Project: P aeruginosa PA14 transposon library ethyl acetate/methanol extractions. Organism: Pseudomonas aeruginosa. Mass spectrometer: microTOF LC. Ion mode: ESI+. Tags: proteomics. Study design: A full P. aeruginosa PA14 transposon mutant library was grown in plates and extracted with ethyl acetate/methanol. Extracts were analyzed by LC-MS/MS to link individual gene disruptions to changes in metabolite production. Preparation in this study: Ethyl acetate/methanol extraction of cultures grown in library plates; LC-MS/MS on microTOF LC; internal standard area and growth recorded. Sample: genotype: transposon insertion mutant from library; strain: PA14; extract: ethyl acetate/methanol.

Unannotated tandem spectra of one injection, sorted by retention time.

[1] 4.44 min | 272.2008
strong (>30%): 272.2022
medium (5-30%): 159.0686 172.0758 184.0755 185.0820 270.1856
weak (<5%): 158.0592 160.0716 168.0804 173.0802 175.0623 186.0897

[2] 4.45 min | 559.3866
strong (>30%): 270.1866 272.2007 288.1979
medium (5-30%): 271.1901 273.2013 286.1850 289.1967

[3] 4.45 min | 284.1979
strong (>30%): 158.0583 159.0678 172.0760 174.0556 175.0602 184.0731 198.0914
medium (5-30%): 155.0761 160.0765 162.0537 173.0806 183.0674 185.0784 186.0630 188.0713 199.0924 200.1041 200.8918 212.1125 226.1183 240.1409 268.1737

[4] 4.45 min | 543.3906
strong (>30%): 270.1830 272.2021
medium (5-30%): 187.8919 271.1940 273.2015 274.2159 288.1949 311.1318 451.4903
weak (<5%): 251.1828 269.2669

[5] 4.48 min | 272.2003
strong (>30%): 270.1860 272.2020
medium (5-30%): 159.0678 172.0755 184.0760 185.0829
weak (<5%): 160.0745 173.0825 175.0610 186.0891

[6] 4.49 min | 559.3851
strong (>30%): 270.1837 272.2010 288.1954
medium (5-30%): 86.0958 163.0503 185.0867 195.0715 212.1023 216.9757 252.1234 271.1889 274.1921 278.0398 290.2015 301.2060 409.1899 414.9608 445.2550 454.4617
weak (<5%): 159.0704 292.1485 298.2045

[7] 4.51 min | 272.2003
strong (>30%): 159.0689 270.1865 272.2018
medium (5-30%): 172.0749 173.0821 184.0766 185.0832 186.0888
weak (<5%): 160.0726 168.0808 175.0628

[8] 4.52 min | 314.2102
strong (>30%): 159.0681 172.0784 314.2126
medium (5-30%): 146.0623 158.0593 160.0746 162.0544 171.0742 173.0810 174.0516 175.0621 184.0759 185.0810 188.0694 196.0853 198.0956 202.0956 213.1249 214.1155 216.1010 296.1997 312.1941

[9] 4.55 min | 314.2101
strong (>30%): 158.0604 159.0675 160.0711 172.0754 175.0605 184.0728 314.2109
medium (5-30%): 132.0461 162.0551 173.0796 174.0525 176.0699 183.0680 185.0824 188.0727 196.0736 198.0889 202.0863 210.1019 216.1110 217.0978 296.2011

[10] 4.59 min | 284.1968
strong (>30%): 175.0623 186.0558 284.2000
medium (5-30%): 132.0461 146.0580 147.0657 159.0656 162.0507 171.1075 172.0794 174.0516 176.0687 183.0714 184.0755 185.0841 188.0743 198.0935 199.0603 200.0729 202.0852 211.9724 216.1005

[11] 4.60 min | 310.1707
strong (>30%): 184.0762 185.0808
medium (5-30%): 83.0887 155.9746 158.0562 159.0688 160.0708 162.0558 170.1333 171.0658 172.0732 175.0571 196.0754 197.0754 200.0699 208.0927 209.0869 210.0927 213.1247 216.1035 224.1034 280.1697

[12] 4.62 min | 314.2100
strong (>30%): 159.0677 172.0762 184.0757 314.2121
medium (5-30%): 158.0602 160.0717 162.0556 173.0789 174.0551 175.0622 176.0742 185.0821 186.0869 188.0699 196.0758 198.0909 216.1013 226.1197 296.1981 312.1919
weak (<5%): 200.1024 224.1055
